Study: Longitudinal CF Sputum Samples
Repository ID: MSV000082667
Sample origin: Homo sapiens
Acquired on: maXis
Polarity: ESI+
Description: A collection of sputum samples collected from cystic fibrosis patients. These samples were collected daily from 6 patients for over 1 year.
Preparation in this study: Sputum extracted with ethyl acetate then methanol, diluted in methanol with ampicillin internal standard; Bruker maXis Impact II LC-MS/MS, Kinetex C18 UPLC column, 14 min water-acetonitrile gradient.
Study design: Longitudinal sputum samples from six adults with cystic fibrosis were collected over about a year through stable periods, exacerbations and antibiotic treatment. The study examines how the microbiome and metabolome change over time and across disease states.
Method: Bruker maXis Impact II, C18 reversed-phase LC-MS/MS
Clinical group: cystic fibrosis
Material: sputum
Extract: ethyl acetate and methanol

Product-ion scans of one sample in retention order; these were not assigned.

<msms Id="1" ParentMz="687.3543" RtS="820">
<data>
  <pt peak_mz="123.039" i="38"/>
  <pt peak_mz="137.055" i="18"/>
  <pt peak_mz="181.083" i="16"/>
  <pt peak_mz="197.080" i="12"/>
  <pt peak_mz="237.109" i="14"/>
  <pt peak_mz="253.110" i="13"/>
  <pt peak_mz="255.120" i="22"/>
  <pt peak_mz="329.157" i="18"/>
  <pt peak_mz="685.438" i="100"/>
  <pt peak_mz="685.597" i="13"/>
</data>
</msms>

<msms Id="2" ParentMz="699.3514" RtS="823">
<data>
  <pt peak_mz="137.055" i="10"/>
  <pt peak_mz="181.080" i="9"/>
  <pt peak_mz="184.072" i="100"/>
  <pt peak_mz="195.100" i="14"/>
  <pt peak_mz="197.077" i="12"/>
  <pt peak_mz="209.081" i="9"/>
  <pt peak_mz="237.110" i="10"/>
  <pt peak_mz="325.162" i="9"/>
  <pt peak_mz="329.158" i="9"/>
  <pt peak_mz="381.192" i="9"/>
</data>
</msms>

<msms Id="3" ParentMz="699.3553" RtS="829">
<data>
  <pt peak_mz="123.039" i="17"/>
  <pt peak_mz="137.057" i="15"/>
  <pt peak_mz="181.082" i="18"/>
  <pt peak_mz="184.073" i="100"/>
  <pt peak_mz="197.079" i="13"/>
  <pt peak_mz="237.109" i="11"/>
  <pt peak_mz="255.121" i="11"/>
  <pt peak_mz="267.118" i="13"/>
  <pt peak_mz="311.143" i="10"/>
  <pt peak_mz="329.157" i="10"/>
</data>
</msms>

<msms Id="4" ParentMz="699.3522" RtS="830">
<data>
  <pt peak_mz="123.039" i="26"/>
  <pt peak_mz="137.057" i="12"/>
  <pt peak_mz="179.066" i="11"/>
  <pt peak_mz="184.073" i="100"/>
  <pt peak_mz="197.077" i="13"/>
  <pt peak_mz="209.077" i="10"/>
  <pt peak_mz="223.095" i="11"/>
  <pt peak_mz="255.124" i="16"/>
  <pt peak_mz="329.161" i="9"/>
  <pt peak_mz="339.292" i="9"/>
</data>
</msms>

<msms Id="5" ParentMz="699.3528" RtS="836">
<data>
  <pt peak_mz="123.038" i="17"/>
  <pt peak_mz="137.055" i="14"/>
  <pt peak_mz="181.084" i="10"/>
  <pt peak_mz="184.072" i="100"/>
  <pt peak_mz="193.082" i="11"/>
  <pt peak_mz="195.099" i="9"/>
  <pt peak_mz="209.080" i="9"/>
  <pt peak_mz="237.110" i="9"/>
  <pt peak_mz="255.121" i="14"/>
  <pt peak_mz="267.120" i="11"/>
</data>
</msms>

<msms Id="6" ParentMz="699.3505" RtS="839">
<data>
  <pt peak_mz="123.038" i="28"/>
  <pt peak_mz="137.056" i="14"/>
  <pt peak_mz="181.082" i="12"/>
  <pt peak_mz="184.072" i="100"/>
  <pt peak_mz="195.099" i="14"/>
  <pt peak_mz="197.076" i="10"/>
  <pt peak_mz="209.078" i="9"/>
  <pt peak_mz="237.107" i="14"/>
  <pt peak_mz="255.121" i="9"/>
  <pt peak_mz="353.198" i="9"/>
</data>
</msms>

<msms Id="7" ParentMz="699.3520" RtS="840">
<data>
  <pt peak_mz="123.039" i="19"/>
  <pt peak_mz="137.055" i="11"/>
  <pt peak_mz="164.081" i="8"/>
  <pt peak_mz="181.082" i="10"/>
  <pt peak_mz="184.072" i="100"/>
  <pt peak_mz="197.080" i="10"/>
  <pt peak_mz="237.109" i="8"/>
  <pt peak_mz="255.121" i="14"/>
  <pt peak_mz="295.154" i="9"/>
  <pt peak_mz="385.181" i="10"/>
</data>
</msms>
